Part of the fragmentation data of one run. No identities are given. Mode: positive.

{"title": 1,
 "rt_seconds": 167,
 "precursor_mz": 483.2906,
 "m_z": [133.089, 89.062, 177.116, 144.080, 481.275, 437.245, 166.094, 87.046, 221.143, 393.219, 349.192, 111.047, 479.257, 331.180],
 "abundance": [100, 94, 50, 24, 16, 12, 12, 12, 11, 10, 9, 9, 7, 7]}

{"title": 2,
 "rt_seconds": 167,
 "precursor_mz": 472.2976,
 "m_z": [89.062, 345.188, 133.089, 182.097, 470.271, 177.115, 346.192, 102.070, 73.031, 124.083, 87.046, 344.180, 393.219, 180.108],
 "abundance": [100, 99, 88, 65, 40, 27, 24, 22, 18, 18, 18, 15, 14, 13]}

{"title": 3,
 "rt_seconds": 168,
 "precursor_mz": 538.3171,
 "m_z": [538.313, 133.090, 89.062, 177.118, 102.071, 124.084, 535.305, 73.031, 80.057, 535.806, 87.047, 536.304, 155.103, 146.098],
 "abundance": [100, 12, 10, 4, 3, 3, 2, 2, 2, 2, 1, 1, 1, 1]}

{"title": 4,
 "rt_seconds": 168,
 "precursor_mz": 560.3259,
 "m_z": [560.326, 133.090, 89.062, 557.318, 177.118, 557.819, 124.084, 102.071, 558.318, 155.103, 144.081, 146.098, 87.047],
 "abundance": [100, 6, 4, 3, 2, 2, 1, 1, 1, 1, 1, 1, 1]}

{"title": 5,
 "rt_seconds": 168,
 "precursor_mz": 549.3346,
 "m_z": [133.090, 89.062, 177.117, 144.081, 166.095, 547.308, 221.145, 547.643, 134.093, 481.277, 525.302, 178.120, 437.250, 188.108],
 "abundance": [100, 75, 57, 39, 20, 17, 16, 12, 8, 7, 7, 7, 6, 6]}

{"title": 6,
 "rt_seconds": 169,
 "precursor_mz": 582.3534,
 "m_z": [582.347, 133.091, 89.063, 177.119, 102.072, 124.086, 579.338, 579.839, 87.048, 80.058, 155.105, 73.032, 146.100, 134.095],
 "abundance": [100, 12, 9, 4, 3, 3, 3, 2, 1, 1, 1, 1, 1, 1]}

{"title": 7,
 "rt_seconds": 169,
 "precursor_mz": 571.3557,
 "m_z": [133.091, 89.063, 177.119, 144.083, 166.097, 221.147, 569.336, 87.048, 134.095, 481.282, 568.326, 188.111, 437.254, 525.310],
 "abundance": [100, 75, 57, 40, 16, 16, 11, 9, 8, 8, 7, 7, 7, 6]}

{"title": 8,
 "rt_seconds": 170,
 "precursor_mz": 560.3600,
 "m_z": [133.091, 89.064, 177.119, 102.072, 124.086, 481.283, 525.310, 80.058, 87.048, 73.032, 557.323, 393.225, 155.106, 437.255],
 "abundance": [100, 82, 30, 27, 21, 13, 12, 12, 12, 11, 11, 9, 9, 8]}

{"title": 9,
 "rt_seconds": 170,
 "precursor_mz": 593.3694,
 "m_z": [133.091, 89.063, 177.120, 144.083, 591.343, 591.678, 166.097, 221.147, 590.340, 188.111, 569.339, 525.311, 134.095, 481.283],
 "abundance": [100, 67, 60, 45, 31, 25, 24, 19, 10, 9, 8, 7, 6, 6]}

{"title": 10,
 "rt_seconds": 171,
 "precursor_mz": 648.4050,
 "m_z": [648.405, 133.095, 645.396, 645.898, 89.066, 177.124, 144.086, 646.398, 166.100],
 "abundance": [100, 3, 2, 2, 2, 2, 1, 1, 1]}

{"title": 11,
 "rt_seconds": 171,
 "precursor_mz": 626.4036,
 "m_z": [133.094, 89.066, 177.124, 102.074, 124.089, 623.073, 623.382, 623.884, 155.109, 87.050, 146.103, 73.034, 221.153, 80.060],
 "abundance": [100, 67, 36, 23, 23, 23, 18, 11, 10, 10, 9, 8, 7, 7]}

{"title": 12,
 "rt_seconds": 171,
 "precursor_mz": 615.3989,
 "m_z": [133.095, 89.066, 177.124, 144.086, 166.101, 221.154, 613.379, 612.371, 525.322, 188.116, 481.293, 87.050, 569.353, 611.866],
 "abundance": [100, 78, 55, 39, 22, 19, 17, 11, 9, 9, 9, 9, 8, 8]}

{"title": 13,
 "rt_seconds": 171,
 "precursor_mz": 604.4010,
 "m_z": [133.094, 89.066, 177.124, 124.089, 102.074, 87.050, 601.365, 155.109, 525.323, 481.293, 146.103, 80.060, 73.033, 569.351],
 "abundance": [100, 71, 39, 26, 26, 13, 11, 10, 10, 10, 9, 9, 9, 9]}

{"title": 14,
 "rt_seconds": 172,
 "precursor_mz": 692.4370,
 "m_z": [692.436, 133.095, 89.066, 177.124, 689.427, 689.929, 124.089, 102.075, 144.087, 690.430, 155.110, 166.101, 221.153, 146.103],
 "abundance": [100, 7, 4, 3, 2, 2, 1, 1, 1, 1, 1, 1, 1, 1]}

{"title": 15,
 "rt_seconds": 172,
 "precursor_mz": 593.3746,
 "m_z": [344.196, 343.189, 470.298, 345.203, 593.374, 468.282, 469.288, 591.358, 471.301, 346.207, 466.267, 467.273, 285.180, 166.098],
 "abundance": [100, 88, 44, 41, 36, 21, 17, 12, 10, 6, 4, 4, 2, 2]}

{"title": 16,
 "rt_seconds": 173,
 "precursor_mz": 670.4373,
 "m_z": [133.095, 89.066, 177.124, 102.074, 124.089, 667.413, 155.109, 667.915, 87.050, 146.104, 80.060, 221.153, 144.086, 134.099],
 "abundance": [100, 62, 45, 23, 23, 19, 14, 14, 13, 11, 8, 8, 8, 7]}

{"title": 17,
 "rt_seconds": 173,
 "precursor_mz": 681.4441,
 "m_z": [133.095, 89.066, 177.124, 144.087, 166.101, 221.153, 678.412, 677.914, 188.115, 679.417, 679.750, 678.914, 178.128, 210.131],
 "abundance": [100, 64, 62, 44, 35, 21, 18, 16, 15, 12, 11, 8, 7, 7]}

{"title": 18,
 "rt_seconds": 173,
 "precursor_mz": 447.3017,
 "m_z": [430.362, 89.066, 133.095, 431.364, 73.034, 102.075, 177.124, 124.089, 80.060, 87.050, 445.345, 128.078, 428.345, 144.085],
 "abundance": [100, 72, 68, 25, 23, 23, 22, 18, 15, 11, 7, 7, 6, 6]}

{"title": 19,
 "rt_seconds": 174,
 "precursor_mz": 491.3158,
 "m_z": [133.091, 89.064, 177.119, 102.072, 73.032, 124.086, 80.058, 87.048, 144.083, 166.097, 146.100, 134.094, 221.148, 396.342],
 "abundance": [100, 95, 38, 29, 27, 25, 17, 17, 13, 7, 7, 7, 7, 6]}

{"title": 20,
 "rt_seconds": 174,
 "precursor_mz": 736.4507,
 "m_z": [736.446, 133.091, 89.063, 177.119, 733.436, 733.939, 124.086, 102.072, 144.083, 155.106, 221.147, 146.100, 87.048, 734.440],
 "abundance": [100, 11, 6, 5, 3, 2, 2, 2, 1, 1, 1, 1, 1, 1]}

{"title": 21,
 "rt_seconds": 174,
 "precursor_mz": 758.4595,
 "m_z": [758.459, 133.091, 89.064, 177.119, 755.451, 755.953, 124.086, 144.083, 102.072, 756.454, 221.148, 155.105, 166.097, 146.100],
 "abundance": [100, 8, 5, 4, 3, 2, 2, 1, 1, 1, 1, 1, 1, 1]}

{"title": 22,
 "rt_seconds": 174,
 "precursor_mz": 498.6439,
 "m_z": [133.091, 89.063, 177.120, 124.086, 102.072, 496.954, 144.083, 73.032, 481.281, 393.227, 437.255, 87.048, 221.148, 80.058],
 "abundance": [100, 87, 51, 28, 26, 25, 23, 18, 16, 16, 14, 14, 13, 13]}

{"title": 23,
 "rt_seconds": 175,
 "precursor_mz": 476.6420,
 "m_z": [133.091, 89.064, 177.119, 102.072, 73.032, 124.085, 80.058, 117.096, 87.048, 144.083, 146.100, 166.095, 180.109, 221.148],
 "abundance": [100, 96, 36, 34, 26, 26, 22, 16, 13, 9, 9, 6, 6, 6]}

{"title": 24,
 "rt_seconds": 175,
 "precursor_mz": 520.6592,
 "m_z": [133.089, 89.062, 177.116, 102.070, 124.083, 73.030, 80.056, 87.046, 144.080, 146.097, 166.093, 134.092, 221.143, 155.102],
 "abundance": [100, 91, 35, 33, 26, 25, 18, 15, 11, 8, 7, 6, 6, 6]}

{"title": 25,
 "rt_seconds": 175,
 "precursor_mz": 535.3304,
 "m_z": [133.089, 89.062, 177.116, 102.070, 124.083, 73.030, 80.056, 144.080, 87.046, 166.093, 146.097, 221.143, 134.092, 155.102],
 "abundance": [100, 75, 37, 33, 25, 18, 15, 12, 12, 8, 8, 7, 7, 7]}

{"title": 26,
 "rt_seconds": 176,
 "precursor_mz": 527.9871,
 "m_z": [133.089, 89.062, 177.116, 525.964, 124.083, 102.070, 526.299, 144.080, 525.299, 481.273, 73.030, 166.093, 146.097, 221.143],
 "abundance": [100, 83, 51, 28, 25, 24, 23, 21, 14, 12, 12, 12, 12, 12]}

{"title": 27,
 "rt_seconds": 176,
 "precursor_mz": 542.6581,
 "m_z": [133.089, 89.062, 177.116, 540.639, 144.080, 540.973, 124.083, 102.070, 166.094, 221.143, 146.097, 80.056, 393.218, 437.246],
 "abundance": [100, 76, 49, 30, 28, 24, 23, 22, 14, 13, 12, 11, 11, 11]}

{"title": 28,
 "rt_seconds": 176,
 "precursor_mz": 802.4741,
 "m_z": [802.471, 133.089, 177.116, 89.062, 799.463, 799.965, 124.083, 102.070, 800.469, 155.102, 221.143, 146.097, 166.093, 87.046],
 "abundance": [100, 12, 6, 6, 3, 3, 2, 2, 2, 2, 2, 1, 1, 1]}

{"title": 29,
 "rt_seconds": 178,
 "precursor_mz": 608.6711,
 "m_z": [133.079, 89.055, 177.104, 102.063, 124.075, 73.025, 80.051, 144.070, 87.040, 146.087, 166.082, 155.091, 221.128, 134.083],
 "abundance": [100, 71, 39, 30, 29, 15, 14, 12, 12, 12, 10, 10, 8, 7]}

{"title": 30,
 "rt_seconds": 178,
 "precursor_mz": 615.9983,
 "m_z": [133.079, 89.056, 177.103, 144.070, 613.973, 614.310, 124.075, 102.063, 166.082, 221.127, 146.086, 87.040, 188.094, 613.310],
 "abundance": [100, 68, 57, 31, 26, 23, 23, 21, 19, 16, 14, 9, 9, 9]}

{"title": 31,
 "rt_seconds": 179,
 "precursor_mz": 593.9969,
 "m_z": [133.079, 89.056, 177.103, 102.062, 124.074, 73.025, 87.040, 80.051, 146.086, 144.070, 155.091, 166.082, 134.082, 131.064],
 "abundance": [100, 73, 36, 32, 28, 14, 13, 12, 12, 10, 9, 7, 7, 6]}

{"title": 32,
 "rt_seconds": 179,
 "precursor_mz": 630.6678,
 "m_z": [133.079, 89.056, 177.104, 144.070, 628.649, 102.063, 124.075, 628.983, 166.082, 146.087, 221.128, 87.040, 188.094, 80.051],
 "abundance": [100, 67, 53, 31, 23, 22, 21, 21, 20, 16, 14, 9, 9, 9]}

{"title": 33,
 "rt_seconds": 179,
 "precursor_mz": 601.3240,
 "m_z": [133.079, 89.056, 177.103, 144.069, 124.074, 102.063, 599.300, 166.082, 146.086, 599.634, 221.128, 87.040, 437.216, 73.025],
 "abundance": [100, 74, 50, 28, 25, 21, 20, 16, 14, 13, 13, 10, 9, 9]}

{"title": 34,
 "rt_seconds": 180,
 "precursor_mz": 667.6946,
 "m_z": [133.078, 89.055, 177.102, 124.073, 102.062, 144.068, 87.039, 155.090, 166.080, 146.085, 73.024, 80.050, 221.125, 188.092],
 "abundance": [100, 66, 44, 28, 27, 15, 13, 13, 12, 12, 12, 10, 10, 7]}

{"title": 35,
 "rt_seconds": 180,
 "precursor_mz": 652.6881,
 "m_z": [133.078, 89.054, 177.101, 124.073, 102.061, 155.090, 146.085, 144.068, 87.039, 166.080, 80.050, 73.024, 221.125, 134.081],
 "abundance": [100, 60, 45, 31, 30, 14, 13, 13, 12, 11, 11, 10, 9, 7]}

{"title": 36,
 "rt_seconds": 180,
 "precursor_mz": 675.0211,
 "m_z": [133.078, 89.054, 177.101, 144.068, 673.001, 672.667, 124.073, 166.080, 102.062, 221.125, 673.334, 146.085, 188.092, 87.039],
 "abundance": [100, 61, 54, 35, 28, 28, 23, 22, 18, 15, 15, 14, 11, 10]}

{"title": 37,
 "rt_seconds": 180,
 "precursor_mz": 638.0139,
 "m_z": [133.078, 89.055, 177.102, 124.073, 102.061, 80.050, 144.068, 146.085, 155.089, 73.025, 87.039, 166.080, 134.081, 221.125],
 "abundance": [100, 65, 43, 35, 34, 14, 13, 13, 13, 12, 11, 9, 7, 7]}

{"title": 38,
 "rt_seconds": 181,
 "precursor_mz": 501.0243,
 "m_z": [133.078, 89.054, 102.061, 177.101, 73.024, 124.073, 80.050, 87.039, 146.085, 221.126, 144.068, 90.058, 134.082, 131.062],
 "abundance": [100, 92, 39, 35, 32, 31, 18, 16, 9, 6, 6, 5, 5, 5]}

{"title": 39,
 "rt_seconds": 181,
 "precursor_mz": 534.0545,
 "m_z": [133.081, 89.056, 102.064, 177.105, 124.076, 73.026, 80.052, 87.041, 146.088, 144.071, 155.093, 134.084, 221.130, 131.065],
 "abundance": [100, 90, 37, 34, 34, 30, 20, 17, 12, 8, 7, 6, 6, 5]}

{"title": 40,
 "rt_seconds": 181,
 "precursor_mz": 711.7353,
 "m_z": [133.081, 89.057, 177.105, 124.076, 102.064, 146.088, 144.071, 155.093, 166.084, 87.041, 221.130, 80.052, 73.026, 188.096],
 "abundance": [100, 58, 45, 29, 25, 15, 15, 13, 13, 12, 10, 9, 9, 8]}

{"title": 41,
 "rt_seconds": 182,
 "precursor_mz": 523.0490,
 "m_z": [133.081, 89.057, 102.064, 124.076, 177.106, 73.026, 80.052, 87.041, 146.087, 144.071, 131.065, 134.084, 155.094, 90.060],
 "abundance": [100, 89, 38, 34, 34, 30, 18, 18, 11, 6, 6, 6, 5, 5]}

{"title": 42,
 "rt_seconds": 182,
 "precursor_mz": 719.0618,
 "m_z": [133.081, 89.056, 177.105, 144.071, 166.084, 124.076, 717.038, 716.705, 102.064, 221.130, 146.089, 717.372, 188.096, 87.041],
 "abundance": [100, 60, 56, 32, 26, 25, 23, 21, 20, 15, 14, 14, 12, 9]}

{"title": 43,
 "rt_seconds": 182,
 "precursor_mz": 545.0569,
 "m_z": [133.081, 89.056, 102.064, 177.105, 124.076, 73.026, 80.052, 87.041, 146.088, 144.071, 155.093, 134.084, 221.130, 131.065],
 "abundance": [100, 82, 40, 38, 36, 27, 20, 18, 13, 6, 6, 6, 5, 5]}

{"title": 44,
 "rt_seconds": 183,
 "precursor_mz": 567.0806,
 "m_z": [133.082, 89.058, 102.065, 124.077, 177.108, 73.027, 80.053, 87.042, 146.090, 155.095, 144.073, 134.086, 221.133, 131.066],
 "abundance": [100, 78, 37, 36, 36, 22, 17, 15, 14, 8, 7, 6, 6, 5]}

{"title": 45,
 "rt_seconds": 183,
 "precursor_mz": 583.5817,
 "m_z": [133.082, 89.058, 177.108, 124.077, 102.065, 73.027, 144.073, 80.053, 146.090, 87.042, 166.085, 221.132, 393.200, 481.251],
 "abundance": [100, 79, 46, 36, 35, 19, 18, 16, 16, 14, 12, 10, 8, 7]}

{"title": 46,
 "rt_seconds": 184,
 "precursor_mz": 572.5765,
 "m_z": [133.082, 89.058, 177.108, 102.065, 124.077, 73.027, 80.053, 144.072, 146.090, 87.042, 166.086, 221.133, 569.300, 168.103],
 "abundance": [100, 89, 44, 40, 39, 22, 19, 16, 16, 16, 10, 9, 8, 7]}

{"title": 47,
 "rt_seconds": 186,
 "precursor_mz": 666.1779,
 "m_z": [133.091, 89.063, 177.118, 124.085, 102.071, 146.099, 87.047, 73.031, 80.057, 155.105, 134.094, 131.075, 117.095, 221.146],
 "abundance": [100, 63, 38, 37, 36, 17, 15, 15, 14, 12, 7, 6, 6, 6]}

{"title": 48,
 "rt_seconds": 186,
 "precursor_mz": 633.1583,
 "m_z": [133.091, 89.063, 102.071, 124.085, 177.118, 73.031, 87.047, 80.057, 146.099, 155.104, 221.146, 131.075, 134.094, 117.095],
 "abundance": [100, 72, 41, 40, 34, 19, 17, 17, 16, 12, 7, 6, 6, 5]}

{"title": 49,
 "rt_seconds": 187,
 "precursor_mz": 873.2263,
 "m_z": [133.091, 89.063, 177.118, 124.085, 102.071, 146.099, 155.104, 87.047, 221.147, 199.132, 131.075, 117.095, 168.113, 175.102],
 "abundance": [100, 51, 48, 28, 24, 21, 16, 14, 11, 8, 8, 7, 7, 6]}

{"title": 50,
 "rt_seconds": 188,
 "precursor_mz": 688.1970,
 "m_z": [133.091, 89.063, 124.086, 177.119, 102.072, 146.100, 80.058, 87.048, 73.032, 155.105, 131.075, 221.147, 134.095, 117.096],
 "abundance": [100, 62, 45, 38, 36, 20, 16, 15, 14, 13, 7, 6, 6, 6]}

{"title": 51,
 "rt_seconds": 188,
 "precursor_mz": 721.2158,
 "m_z": [133.091, 89.063, 177.119, 124.086, 102.072, 146.100, 87.048, 155.105, 80.058, 73.032, 131.076, 221.147, 134.095, 117.096],
 "abundance": [100, 61, 41, 40, 35, 20, 16, 14, 13, 12, 8, 7, 7, 7]}

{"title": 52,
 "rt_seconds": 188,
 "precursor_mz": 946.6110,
 "m_z": [133.091, 89.063, 177.119, 124.085, 146.099, 102.072, 87.048, 155.105, 221.147, 131.075, 175.103, 117.095, 168.114, 134.095],
 "abundance": [100, 49, 48, 28, 20, 19, 14, 14, 13, 10, 9, 8, 8, 6]}

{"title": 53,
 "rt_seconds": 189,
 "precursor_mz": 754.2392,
 "m_z": [133.091, 89.063, 177.119, 124.086, 102.072, 146.100, 87.048, 155.105, 80.058, 73.032, 221.147, 131.075, 117.096, 134.095],
 "abundance": [100, 62, 40, 39, 34, 20, 16, 14, 13, 12, 8, 7, 7, 6]}

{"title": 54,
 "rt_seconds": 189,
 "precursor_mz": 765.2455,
 "m_z": [133.091, 89.063, 177.119, 124.086, 102.072, 146.100, 155.105, 87.048, 80.058, 73.032, 221.147, 131.075, 168.114, 117.096],
 "abundance": [100, 57, 44, 39, 33, 20, 15, 14, 12, 10, 8, 8, 7, 7]}

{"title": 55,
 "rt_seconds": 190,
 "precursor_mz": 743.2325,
 "m_z": [133.091, 89.063, 177.119, 124.086, 102.072, 146.100, 155.105, 87.048, 80.058, 73.032, 131.076, 221.147, 134.094, 168.113],
 "abundance": [100, 60, 41, 38, 34, 21, 16, 15, 13, 11, 8, 8, 7, 6]}

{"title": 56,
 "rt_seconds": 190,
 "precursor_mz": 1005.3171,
 "m_z": [133.091, 177.119, 89.063, 124.086, 102.072, 146.100, 221.147, 155.105, 87.048, 175.104, 131.075, 117.096, 168.114, 199.133],
 "abundance": [100, 56, 50, 26, 20, 19, 15, 14, 13, 9, 9, 9, 9, 7]}

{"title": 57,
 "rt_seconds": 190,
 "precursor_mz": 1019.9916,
 "m_z": [133.091, 177.119, 89.063, 124.086, 146.099, 102.072, 155.105, 87.048, 221.148, 131.075, 175.104, 168.114, 117.096, 199.133],
 "abundance": [100, 49, 47, 23, 18, 16, 14, 14, 13, 10, 9, 9, 8, 7]}

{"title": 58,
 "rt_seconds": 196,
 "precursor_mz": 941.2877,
 "m_z": [133.081, 177.106, 89.057, 124.076, 102.064, 146.089, 87.041, 155.094, 221.131, 168.101, 131.066, 117.087, 175.090, 80.052],
 "abundance": [100, 51, 49, 30, 24, 22, 15, 14, 13, 10, 10, 9, 8, 7]}

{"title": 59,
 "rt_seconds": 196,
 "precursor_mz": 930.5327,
 "m_z": [133.081, 89.057, 177.106, 124.076, 102.064, 146.088, 155.094, 87.041, 221.131, 131.065, 168.100, 175.090, 117.087, 80.052],
 "abundance": [100, 52, 48, 33, 24, 23, 15, 14, 13, 9, 9, 8, 8, 8]}

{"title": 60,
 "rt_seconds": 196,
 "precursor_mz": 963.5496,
 "m_z": [133.081, 177.106, 89.057, 124.076, 102.064, 146.089, 87.041, 155.093, 221.131, 131.066, 117.087, 168.101, 175.090, 134.085],
 "abundance": [100, 51, 49, 29, 22, 20, 14, 14, 14, 9, 9, 9, 9, 7]}

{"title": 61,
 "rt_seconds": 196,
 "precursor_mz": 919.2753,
 "m_z": [133.081, 89.057, 177.106, 124.076, 146.088, 102.064, 155.093, 87.041, 221.130, 175.090, 168.101, 131.065, 80.052, 117.087],
 "abundance": [100, 52, 50, 35, 22, 21, 14, 13, 11, 10, 10, 9, 8, 7]}

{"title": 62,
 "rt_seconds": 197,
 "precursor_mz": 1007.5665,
 "m_z": [133.080, 177.105, 89.056, 124.076, 102.063, 146.087, 221.129, 87.041, 155.092, 168.100, 131.065, 175.089, 117.086, 144.071],
 "abundance": [100, 52, 48, 25, 20, 19, 15, 13, 12, 10, 9, 9, 9, 8]}

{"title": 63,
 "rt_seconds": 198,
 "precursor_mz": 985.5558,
 "m_z": [133.080, 89.056, 177.105, 124.075, 146.088, 102.063, 221.129, 155.092, 87.040, 117.086, 131.065, 168.100, 166.083, 175.089],
 "abundance": [100, 52, 51, 27, 21, 19, 15, 13, 13, 9, 9, 9, 9, 9]}

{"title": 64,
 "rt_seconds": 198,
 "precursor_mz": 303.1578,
 "m_z": [243.139, 123.039, 215.110, 303.159, 230.132, 244.141, 166.079, 228.116, 229.125, 112.071, 124.070, 214.102, 148.069, 226.113],
 "abundance": [100, 20, 19, 17, 17, 13, 12, 10, 9, 9, 8, 8, 8, 7]}

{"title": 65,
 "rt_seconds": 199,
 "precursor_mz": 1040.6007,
 "m_z": [133.082, 177.108, 89.058, 124.078, 146.090, 87.042, 166.086, 102.065, 221.133, 144.074, 117.088, 188.098, 155.095, 175.092],
 "abundance": [100, 54, 53, 25, 19, 16, 16, 16, 14, 13, 12, 12, 11, 11]}

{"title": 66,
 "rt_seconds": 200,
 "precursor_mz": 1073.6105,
 "m_z": [133.083, 177.108, 89.058, 124.078, 144.073, 221.133, 166.086, 146.090, 87.042, 102.065, 131.067, 155.095, 1071.257, 188.099],
 "abundance": [100, 59, 47, 21, 18, 18, 18, 16, 15, 14, 12, 12, 11, 11]}

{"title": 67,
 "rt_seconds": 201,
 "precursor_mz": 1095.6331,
 "m_z": [1095.618, 133.085, 177.110, 89.059, 144.076, 146.092, 87.042, 188.101, 166.088, 221.136, 124.079, 117.089, 131.069, 168.106],
 "abundance": [100, 77, 55, 38, 18, 15, 15, 15, 14, 13, 11, 10, 8, 8]}

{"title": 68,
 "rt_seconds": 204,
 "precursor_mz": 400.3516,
 "m_z": [400.351, 398.336, 98.096, 115.959, 107.084],
 "abundance": [100, 64, 1, 1, 1]}

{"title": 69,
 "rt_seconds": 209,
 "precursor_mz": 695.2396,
 "m_z": [151.037, 297.108, 137.057, 133.084, 259.093, 89.058, 177.109, 152.040, 321.108, 298.111, 144.074, 124.079, 231.062, 335.124],
 "abundance": [100, 34, 25, 16, 13, 12, 10, 9, 7, 7, 6, 6, 5, 5]}

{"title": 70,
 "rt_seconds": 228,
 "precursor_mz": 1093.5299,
 "m_z": [413.267, 703.253, 414.270, 704.257, 705.257, 415.275, 151.038, 411.261, 138.054, 133.087, 297.109, 177.109, 335.133, 137.060],
 "abundance": [100, 55, 31, 20, 6, 3, 3, 3, 2, 2, 2, 2, 2, 2]}

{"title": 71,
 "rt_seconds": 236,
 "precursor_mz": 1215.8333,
 "m_z": [821.519, 435.248, 820.511, 825.524, 819.507, 822.522, 826.528, 436.250, 823.527, 827.529, 413.268, 824.516, 437.257, 391.281],
 "abundance": [100, 99, 93, 88, 84, 49, 45, 28, 19, 13, 8, 7, 7, 5]}

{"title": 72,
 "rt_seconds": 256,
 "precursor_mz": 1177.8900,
 "m_z": [357.280, 358.283, 375.291, 785.595, 786.599, 339.270, 376.294, 359.287, 767.584, 787.602, 393.301, 768.588, 340.273, 195.139],
 "abundance": [100, 38, 26, 21, 11, 9, 7, 4, 4, 3, 3, 2, 2, 1]}

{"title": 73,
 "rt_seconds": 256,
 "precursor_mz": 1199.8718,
 "m_z": [415.283, 416.287, 807.577, 808.580, 433.294, 413.267, 417.290, 809.584, 434.297, 414.271],
 "abundance": [100, 26, 18, 9, 7, 5, 4, 3, 2, 1]}

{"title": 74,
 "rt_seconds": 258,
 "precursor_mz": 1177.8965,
 "m_z": [357.282, 358.286, 375.293, 785.599, 339.272, 373.277, 786.602, 376.296, 359.289, 355.267, 783.584, 767.589, 374.281, 393.303],
 "abundance": [100, 27, 16, 10, 7, 5, 5, 4, 4, 3, 2, 2, 2, 2]}

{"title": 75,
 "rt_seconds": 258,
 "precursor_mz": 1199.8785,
 "m_z": [415.286, 413.270, 416.289, 414.274, 807.582, 808.586, 433.297, 417.293, 809.588, 805.567, 806.567, 434.300],
 "abundance": [100, 82, 26, 24, 15, 7, 7, 3, 2, 2, 2, 1]}

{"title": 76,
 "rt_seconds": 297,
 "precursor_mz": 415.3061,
 "m_z": [415.304, 397.310, 115.036, 320.260, 350.305, 413.323, 135.116, 412.315, 133.102, 121.101, 255.213, 161.132, 109.098, 95.088],
 "abundance": [100, 29, 20, 16, 16, 14, 14, 14, 13, 11, 11, 11, 11, 10]}

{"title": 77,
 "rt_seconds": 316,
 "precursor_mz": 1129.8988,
 "m_z": [359.294, 360.297, 341.283, 323.273, 342.287, 361.300, 195.137, 149.132, 249.184, 263.200, 163.147, 209.153, 169.122, 245.226],
 "abundance": [100, 29, 15, 5, 4, 4, 3, 3, 3, 3, 3, 3, 3, 3]}

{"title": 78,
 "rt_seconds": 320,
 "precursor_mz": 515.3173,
 "m_z": [515.319, 415.210, 413.208, 416.216, 431.223, 417.213, 414.216, 433.225, 449.234, 513.327, 513.363, 512.321, 455.312, 473.287],
 "abundance": [100, 35, 27, 18, 15, 13, 13, 11, 10, 9, 9, 9, 8, 8]}

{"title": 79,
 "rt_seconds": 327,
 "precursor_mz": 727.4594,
 "m_z": [727.460, 255.232, 133.087, 177.111, 89.060, 124.080, 281.249, 102.068, 188.106, 144.077, 725.914, 256.239, 87.046, 146.094],
 "abundance": [100, 7, 6, 5, 4, 3, 2, 2, 2, 2, 2, 2, 1, 1]}

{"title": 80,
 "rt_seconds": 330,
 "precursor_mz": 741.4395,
 "m_z": [741.442, 269.249, 323.257, 133.085, 738.767, 177.110, 89.059, 443.351, 166.089, 144.076, 739.094, 738.601, 738.931, 255.232],
 "abundance": [100, 21, 21, 19, 17, 13, 12, 12, 12, 11, 11, 11, 10, 9]}

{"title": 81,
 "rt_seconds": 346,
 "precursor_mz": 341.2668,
 "m_z": [341.267, 269.304, 339.321, 268.301, 338.317, 337.209, 280.270, 298.274, 270.307, 211.074],
 "abundance": [100, 11, 9, 8, 5, 2, 1, 1, 1, 1]}

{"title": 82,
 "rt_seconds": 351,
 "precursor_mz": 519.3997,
 "m_z": [121.098, 479.344, 517.362, 175.145, 161.129, 93.068, 119.083, 173.133, 147.116, 163.148, 405.296, 203.177, 189.162, 177.162],
 "abundance": [100, 82, 75, 72, 68, 67, 60, 59, 57, 52, 52, 50, 49, 49]}

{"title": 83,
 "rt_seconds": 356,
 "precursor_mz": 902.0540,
 "m_z": [283.262, 133.085, 284.265, 89.059, 177.112, 166.090, 898.576, 102.067, 168.106, 124.081, 144.076, 900.535, 131.071, 146.093],
 "abundance": [100, 41, 22, 20, 18, 16, 13, 12, 10, 9, 8, 6, 6, 6]}

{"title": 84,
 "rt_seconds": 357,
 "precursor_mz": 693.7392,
 "m_z": [690.803, 691.004, 283.263, 691.205, 690.602, 691.404, 691.604, 133.086, 284.264, 177.112, 309.279, 89.060, 144.076, 188.103],
 "abundance": [100, 91, 80, 72, 50, 44, 22, 20, 16, 14, 13, 12, 11, 10]}

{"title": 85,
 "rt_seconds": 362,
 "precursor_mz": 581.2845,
 "m_z": [581.285, 142.937, 309.278, 133.085, 89.059, 102.068, 144.075, 578.351, 177.113, 166.087, 283.258, 310.283, 569.315, 579.263],
 "abundance": [100, 93, 29, 25, 22, 20, 17, 11, 10, 10, 9, 8, 8, 8]}

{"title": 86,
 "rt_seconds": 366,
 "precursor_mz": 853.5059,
 "m_z": [853.501, 809.229, 309.278, 809.480, 133.085, 89.060, 820.730, 809.726, 851.546, 177.112, 808.972, 317.177, 842.249, 310.280],
 "abundance": [100, 43, 37, 36, 35, 20, 19, 19, 17, 14, 13, 13, 12, 11]}

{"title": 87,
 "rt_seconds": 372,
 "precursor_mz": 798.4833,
 "m_z": [798.477, 133.085, 795.474, 795.225, 297.281, 795.728, 309.281, 89.061, 177.111, 771.440, 795.979, 310.286, 538.517, 124.082],
 "abundance": [100, 41, 28, 28, 22, 18, 18, 16, 15, 13, 12, 11, 9, 8]}

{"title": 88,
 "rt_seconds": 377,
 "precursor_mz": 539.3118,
 "m_z": [539.311, 497.279, 482.287, 142.940, 142.027, 536.417, 209.054, 537.320, 498.273, 495.310, 124.082, 484.307, 109.104, 81.069],
 "abundance": [100, 11, 10, 6, 6, 6, 5, 5, 5, 4, 4, 3, 3, 3]}

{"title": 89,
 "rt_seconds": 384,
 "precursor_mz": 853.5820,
 "m_z": [853.579, 133.086, 519.250, 851.906, 611.455, 520.267, 784.455, 311.294, 307.264, 784.658, 89.058, 521.271, 793.466, 819.678],
 "abundance": [100, 17, 10, 10, 9, 9, 7, 7, 7, 6, 6, 5, 5, 5]}

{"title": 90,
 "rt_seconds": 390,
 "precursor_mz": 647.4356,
 "m_z": [647.434, 645.398, 133.085, 645.731, 177.114, 589.435, 317.065, 142.937, 634.758, 89.060, 213.929, 115.964, 590.431, 121.100],
 "abundance": [100, 6, 6, 6, 6, 5, 4, 4, 4, 4, 4, 3, 3, 3]}

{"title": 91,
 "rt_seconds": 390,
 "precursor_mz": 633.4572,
 "m_z": [633.454, 353.232, 142.938, 89.059, 553.293, 144.074, 133.086, 631.458, 134.093, 210.121, 631.406, 631.329, 616.740, 177.110],
 "abundance": [100, 10, 8, 6, 4, 4, 4, 3, 3, 3, 2, 2, 2, 2]}
